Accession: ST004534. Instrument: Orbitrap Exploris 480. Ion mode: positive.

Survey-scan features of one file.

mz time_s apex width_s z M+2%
676.679 77 1.0e5 9 1 -
663.531 77 9.4e4 9 - -
650.648 77 7.4e4 9 1 -
676.910 77 5.8e4 9 - -
667.825 77 5.6e4 9 - -
657.309 77 5.5e4 9 - -
652.661 77 5.0e4 9 - -
682.870 77 4.7e4 8 - -
650.458 77 4.3e4 5 - -
657.541 77 4.1e4 9 - -
655.466 78 9.0e4 9 - -
655.568 78 7.8e4 9 - -
662.230 78 7.5e4 9 - -
673.528 78 5.5e4 9 - -
689.158 78 5.1e4 9 - -
696.394 78 5.1e4 9 - -
673.922 78 5.0e4 9 - -
686.591 78 4.7e4 5 - -
692.660 78 8.9e4 9 - -
696.473 78 7.2e4 9 - -
653.411 78 6.5e4 9 - -
652.556 78 6.5e4 9 - -
698.842 78 6.4e4 9 - -
697.654 78 5.8e4 9 - -
690.459 78 5.0e4 9 - -
698.475 79 1.0e5 9 1 -
676.833 79 9.7e4 9 - -
672.882 79 9.4e4 9 - -
650.873 79 9.2e4 9 - -
697.587 79 8.7e4 9 - -
658.477 79 8.4e4 9 - -
670.404 79 8.3e4 9 - -
678.615 79 8.3e4 9 - -
674.881 79 8.0e4 9 2 -
691.577 79 8.0e4 6 - -
663.184 79 7.5e4 9 - -
680.585 79 7.2e4 9 - -
695.496 79 6.2e4 9 - -
676.523 79 6.2e4 9 - -
656.528 79 5.6e4 9 - -
656.492 79 5.4e4 9 - -
690.645 79 5.0e4 9 - -
694.938 79 4.8e4 9 - -
656.635 79 4.7e4 5 - -
654.565 80 8.9e4 9 - -
669.854 80 8.1e4 9 - -
663.873 80 8.0e4 9 - -
667.859 80 7.3e4 9 - -
693.180 80 6.6e4 9 - -
651.606 80 6.4e4 9 - -
672.424 80 6.1e4 8 - -
665.825 80 5.8e4 9 - -
667.915 80 5.7e4 5 - -
668.918 80 5.6e4 4 - -
691.658 80 1.1e5 9 - -
657.506 80 8.9e4 9 - -
698.879 80 8.3e4 9 - -
658.902 80 6.2e4 9 - -
660.826 80 5.7e4 7 - -
660.176 80 5.3e4 4 - -
690.908 80 5.3e4 6 - -
676.265 80 5.1e4 9 - -
674.191 80 5.0e4 9 - -
685.339 80 3.8e4 6 - -
667.425 81 1.1e5 9 - -
662.877 81 8.8e4 9 - -
659.570 81 8.7e4 9 - -
669.620 81 7.4e4 9 - -
682.289 81 7.0e4 9 - -
678.510 81 7.0e4 9 - -
688.626 81 6.8e4 9 - -
691.230 81 6.8e4 9 - -
727.292 83 8.5e4 4 - -
713.645 85 1.1e5 9 - -
748.495 85 1.1e5 9 - -
734.665 85 7.9e4 9 - -
723.548 85 1.0e5 9 3 -
741.564 85 9.7e4 9 - -
701.878 85 9.6e4 9 - -
708.340 86 1.0e5 9 - -
746.447 86 9.7e4 7 - -
720.551 87 8.7e4 9 - -
705.865 88 1.1e5 9 - -
700.521 88 1.0e5 9 - -
718.371 88 7.2e4 4 - -
707.276 88 5.9e4 6 - -
725.435 88 1.1e5 9 - -
745.429 88 1.1e5 9 - -
709.268 88 9.2e4 9 - -
715.619 88 9.1e4 6 - -
743.537 89 1.1e5 9 - -
746.846 89 1.0e5 9 - -
729.297 89 9.8e4 8 - -
724.877 90 9.2e4 9 - -
736.642 90 8.4e4 6 - -
720.885 90 1.0e5 8 - -
712.450 90 9.9e4 9 - -
719.831 91 1.0e5 9 - -
810.548 104 1.1e5 4 - -
823.444 105 8.5e4 5 - -
808.523 107 1.1e5 6 - -
826.443 108 1.1e5 8 - -
849.292 110 9.5e4 5 - -
810.392 110 1.0e5 9 - -
801.483 110 9.4e4 4 - -
909.262 123 1.1e5 10 - -
928.779 123 1.0e5 10 - -
926.389 123 9.2e4 10 - -
946.218 123 8.6e4 10 - -
923.676 123 7.9e4 10 - -
931.247 123 7.0e4 10 - -
909.655 123 6.7e4 10 - -
903.560 123 6.3e4 10 - -
924.398 123 6.1e4 10 - -
928.663 123 6.1e4 9 - -
923.397 123 6.0e4 6 - -
916.336 123 3.4e4 5 - -
941.604 123 1.1e5 10 - -
944.469 123 8.7e4 10 - -
948.753 123 8.3e4 4 - -
908.715 123 8.1e4 5 - -
940.299 123 8.0e4 10 - -
912.678 123 7.3e4 10 - -
935.519 123 6.4e4 10 - -
926.689 123 5.2e4 10 - -
904.435 123 5.2e4 10 - -
930.598 123 3.9e4 8 - -
945.746 124 1.1e5 10 - -
932.693 124 1.0e5 10 - -
938.898 124 9.4e4 10 1 -
925.624 124 9.3e4 10 - -
942.629 124 9.2e4 10 - -
915.446 124 7.9e4 10 - -
937.690 124 7.4e4 10 - -
933.349 124 7.0e4 4 - -
900.328 124 6.5e4 10 - -
902.432 124 6.3e4 10 - -
925.561 124 5.5e4 10 - -
902.290 124 4.4e4 4 - -
910.194 124 4.4e4 10 - -
936.124 124 4.1e4 5 - -
916.564 124 3.6e4 6 - -
913.084 124 3.5e4 6 - -
911.269 125 8.7e4 10 - -
928.362 125 8.4e4 10 - -
913.583 125 7.8e4 6 1 60
923.323 125 7.6e4 9 - -
922.666 125 7.2e4 10 - -
927.604 125 7.0e4 10 1 -
909.601 125 6.8e4 9 1 -
942.142 125 5.8e4 10 - -
942.405 125 5.6e4 10 - -
947.296 125 5.5e4 4 - -
901.638 125 4.5e4 6 - -
945.430 125 4.3e4 4 - -
940.717 125 4.3e4 10 - -
910.733 125 1.0e5 10 - -
931.745 125 9.3e4 10 - -
948.318 125 9.3e4 10 - -
928.295 125 9.0e4 10 - -
944.754 125 6.7e4 9 - -
922.043 125 5.6e4 6 - -
906.554 126 1.0e5 10 - -
923.486 126 9.6e4 10 - -
944.863 126 8.2e4 10 1 -
944.275 126 6.6e4 10 - -
922.613 126 6.0e4 9 - -
933.449 126 6.0e4 10 - -
914.510 126 5.9e4 10 - -
938.226 126 5.8e4 6 - -
918.110 126 5.2e4 6 - -
931.189 126 4.9e4 8 - -
928.497 127 9.6e4 6 - -
938.754 127 8.3e4 10 - -
901.244 127 7.6e4 10 - -
944.559 127 7.4e4 10 - -
947.567 127 7.2e4 8 - -
917.472 127 6.6e4 10 - -
940.137 127 6.1e4 10 - -
930.308 127 5.0e4 10 - -
937.341 127 4.8e4 10 - -
910.542 127 4.4e4 10 - -
934.545 127 4.2e4 10 - -
924.621 127 3.5e4 9 - -
933.396 128 9.8e4 8 - -
927.729 128 8.6e4 10 - -
940.422 128 8.0e4 10 - -
921.663 128 7.3e4 10 - -
944.812 128 7.0e4 10 - -
923.551 128 6.4e4 10 - -
904.652 128 6.4e4 10 - -
904.690 128 6.2e4 10 - -
947.675 128 5.8e4 10 1 -
906.504 128 5.2e4 9 - -
928.902 128 5.1e4 8 - -
938.686 128 4.3e4 4 - -
918.216 128 3.9e4 8 - -
921.295 128 1.1e5 10 - -
931.372 128 1.1e5 10 - -
927.664 128 9.1e4 6 - -
910.451 128 8.0e4 10 - -
943.857 128 7.9e4 10 - -
933.029 128 7.9e4 10 1 -
944.020 128 7.8e4 8 - -
938.138 128 7.5e4 10 - -
903.241 128 7.1e4 10 - -
941.251 128 3.9e4 10 - -
901.336 129 1.1e5 6 - -
942.708 129 8.4e4 10 - -
947.791 129 8.3e4 9 - -
930.539 129 7.4e4 10 - -
917.558 129 6.6e4 10 - -
921.535 129 5.2e4 9 - -
929.302 129 4.9e4 9 - -
938.313 129 4.3e4 7 - -
941.366 129 4.1e4 10 - -
915.341 129 4.1e4 9 - -
949.545 129 3.8e4 9 - -
921.479 130 1.0e5 10 - -
946.281 130 9.7e4 10 - -
942.794 130 7.5e4 10 - -
937.579 130 7.0e4 9 - -
923.291 130 6.7e4 5 2 -
912.112 130 6.2e4 4 - -
902.637 130 5.1e4 9 - -
903.438 130 4.6e4 10 - -
900.549 130 4.1e4 9 - -
911.202 130 4.1e4 6 - -
933.538 130 1.0e5 10 - -
907.358 130 9.1e4 10 - -
927.183 130 8.9e4 8 - -
929.588 130 7.8e4 9 - -
918.613 130 4.1e4 7 - -
916.783 131 9.0e4 10 - -
908.689 131 8.1e4 9 2 -
920.596 131 7.5e4 10 - -
926.568 131 7.2e4 10 3 -
922.537 131 6.3e4 9 - -
901.553 131 6.2e4 10 - -
945.023 131 4.6e4 10 - -
966.852 133 1.1e5 9 - -
986.845 133 1.0e5 9 - -
956.810 133 8.3e4 9 - -
985.346 133 5.1e4 9 - -
979.127 133 4.2e4 9 - -
992.873 133 4.1e4 9 - -
988.715 133 3.7e4 9 - -
963.390 133 3.7e4 9 - -
980.809 133 2.6e4 6 - -
990.693 133 2.6e4 9 - -
963.037 133 2.4e4 9 - -
958.102 133 2.1e4 9 - -
988.566 133 1.8e4 9 - -
996.901 134 8.3e4 9 1 -
950.509 134 7.5e4 9 1 -
951.581 134 7.4e4 9 - -
994.714 134 6.0e4 9 - -
975.822 134 6.0e4 9 - -
964.835 134 3.6e4 4 - -
975.697 134 3.5e4 8 - -
966.229 134 3.4e4 6 - -
953.241 134 3.1e4 9 - -
958.623 134 2.3e4 9 - -
972.958 134 2.2e4 9 - -
960.956 134 2.1e4 8 - -
974.971 134 1.7e4 7 - -
954.736 134 1.6e4 6 - -
999.498 134 1.5e4 4 - -
973.781 135 8.1e4 9 - -
967.156 135 6.9e4 9 - -
964.285 135 6.5e4 9 1 -
985.720 135 5.5e4 9 1 -
950.699 135 5.4e4 4 - -
984.665 135 4.5e4 9 - -
975.168 135 4.2e4 9 1 -
956.634 135 3.8e4 9 - -
954.595 135 3.7e4 6 - -
981.758 135 3.7e4 4 - -
968.317 135 3.6e4 9 3 -
990.862 135 2.1e4 9 - -
953.176 135 1.8e4 7 - -
980.615 135 1.6e4 8 - -
986.651 135 8.8e4 9 - -
996.733 135 8.7e4 9 - -
972.273 135 8.3e4 9 - -
975.426 135 8.2e4 9 - -
970.825 135 7.9e4 9 - -
959.683 135 6.7e4 9 - -
971.725 135 5.8e4 9 1 -
994.324 135 4.8e4 9 - -
971.576 135 4.0e4 9 - -
962.694 135 3.7e4 9 - -
969.244 135 3.0e4 9 - -
989.684 135 2.8e4 8 - -
989.515 135 2.3e4 9 - -
980.556 135 2.3e4 9 - -
968.085 135 2.1e4 5 - -
984.972 135 2.1e4 9 - -
982.957 135 1.8e4 5 - -
950.264 136 1.1e5 9 - -
992.318 136 1.1e5 9 - -
979.864 136 1.0e5 9 1 -
994.466 136 1.0e5 9 - -
997.415 136 8.8e4 9 2 -
957.252 136 8.2e4 9 - -
986.250 136 7.7e4 6 - -
952.913 136 6.8e4 9 - -
950.423 136 5.9e4 9 - -
972.893 136 5.8e4 9 - -
982.769 136 4.6e4 9 - -
973.365 136 4.5e4 9 - -
995.276 136 3.9e4 9 - -
961.386 136 3.7e4 6 - -
986.393 136 3.7e4 9 - -
969.729 136 3.5e4 9 - -
955.510 136 3.1e4 9 2 -
993.809 136 3.1e4 9 - -
993.232 136 2.9e4 9 2 -
989.147 136 2.9e4 9 - -
965.672 136 2.9e4 4 - -
983.988 136 2.8e4 9 - -
953.317 136 2.5e4 9 - -
967.226 136 2.5e4 9 3 -
957.936 136 1.9e4 6 - -
958.758 136 1.8e4 8 - -
968.933 136 1.6e4 9 3 -
999.039 136 1.4e4 6 - -
990.848 136 1.3e4 7 - -
974.032 136 1.1e4 6 - -
996.485 137 8.1e4 9 - -
997.850 137 5.9e4 9 - -
954.677 137 5.7e4 6 1 -
953.672 137 5.5e4 9 - -
981.702 137 5.1e4 9 - -
997.296 137 5.1e4 9 - -
970.723 137 4.7e4 9 - -
969.153 137 4.6e4 9 - -
963.362 137 3.0e4 9 - -
977.785 137 2.9e4 7 - -
958.182 137 2.8e4 8 2 -
960.524 137 2.7e4 9 - -
967.275 137 2.5e4 9 - -
958.947 137 2.4e4 9 - -
964.037 137 2.4e4 9 - -
960.737 137 2.3e4 9 - -
957.121 137 1.8e4 6 - -
992.262 137 1.7e4 8 - -
973.106 137 1.7e4 5 - -
950.323 137 1.6e4 9 - -
973.966 137 1.5e4 6 - -
953.791 138 9.1e4 9 1 -
957.567 138 8.8e4 9 1 -
950.809 138 6.8e4 9 - -
963.457 138 5.1e4 9 - -
978.743 138 3.6e4 9 - -
972.679 138 3.1e4 9 1 -
973.258 138 3.0e4 9 - -
977.670 138 3.0e4 7 1 -
953.363 138 2.9e4 5 - -
992.066 138 2.9e4 7 - -
960.597 138 2.8e4 9 - -
996.097 138 2.8e4 9 2 -
988.461 138 2.7e4 7 - -
973.499 138 2.4e4 7 3 -
954.545 138 2.2e4 4 - -
987.992 138 2.1e4 6 2 -
989.258 138 1.6e4 8 - -
999.104 138 1.4e4 7 - -
983.716 138 1.1e5 9 1 -
984.122 138 8.0e4 9 1 -
960.255 138 6.2e4 9 - -
972.837 138 6.1e4 9 1 -
962.493 138 5.1e4 6 3 -
998.917 138 5.0e4 9 - -
980.699 138 4.5e4 9 - -
952.584 138 4.3e4 9 - -
989.851 138 4.1e4 8 - -
957.624 138 3.6e4 9 - -
965.232 138 3.4e4 6 - -
998.182 138 3.3e4 9 - -
951.778 138 3.3e4 9 1 -
961.587 138 3.2e4 9 - -
987.148 138 3.2e4 9 - -
988.201 138 3.1e4 9 - -
985.522 138 2.9e4 9 - -
968.557 138 2.2e4 9 - -
995.960 138 1.7e4 9 - -
975.913 139 1.1e5 9 - -
955.755 139 9.8e4 9 - -
964.776 139 8.3e4 9 1 -
999.432 139 7.2e4 9 - -
968.238 139 6.3e4 9 - -
960.679 139 5.9e4 9 1 -
981.520 139 4.6e4 9 - -
978.557 139 3.7e4 7 - -
961.746 139 3.5e4 9 - -
994.795 139 3.4e4 9 - -
974.605 139 3.3e4 9 - -
977.718 139 2.5e4 6 - -
962.541 139 2.5e4 9 - -
